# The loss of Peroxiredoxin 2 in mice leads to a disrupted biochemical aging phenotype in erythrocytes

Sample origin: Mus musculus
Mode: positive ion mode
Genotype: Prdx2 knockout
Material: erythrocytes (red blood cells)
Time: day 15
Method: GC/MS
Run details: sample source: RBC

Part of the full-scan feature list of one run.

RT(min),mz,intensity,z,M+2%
3.18,151.1,2.4e5,-,-
3.18,182.1,1.7e5,-,-
3.18,65.1,1.3e5,-,-
3.18,98.0,1.2e5,-,-
3.18,106.8,1.0e5,-,-
3.18,105.1,8.8e4,-,-
3.18,180.0,6.2e4,-,-
3.19,70.8,2.4e5,-,-
3.19,115.0,2.3e5,-,-
3.19,137.1,2.3e5,-,-
3.19,151.9,2.3e5,-,-
3.19,79.0,2.3e5,-,-
3.19,117.1,2.1e5,-,-
3.19,103.0,2.0e5,-,-
3.19,139.0,1.8e5,1,-
3.19,95.0,1.7e5,-,-
3.19,51.1,1.4e5,-,-
3.19,150.1,1.4e5,-,-
3.19,81.1,1.1e5,-,-
3.19,92.1,1.1e5,-,-
3.19,119.0,9.4e4,-,-
3.19,95.7,7.6e4,-,-
3.19,119.3,7.2e4,-,-
3.19,113.0,7.2e4,-,-
3.19,123.0,6.9e4,-,-
3.19,242.3,1.3e5,-,-
3.19,257.4,1.0e5,-,-
3.20,60.1,1.9e5,-,-
3.20,88.1,1.8e5,-,-
3.20,186.6,1.2e5,-,-
3.20,283.2,6.4e4,-,-
3.20,205.7,6.1e4,-,-
3.21,185.7,6.7e4,-,-
3.21,221.0,6.3e4,-,-
3.21,241.6,5.9e4,-,-
3.22,115.2,1.4e5,-,-
3.22,83.8,6.4e4,-,-
3.22,86.2,1.2e5,-,-
3.22,96.1,1.0e5,-,-
3.24,98.9,6.7e4,-,-
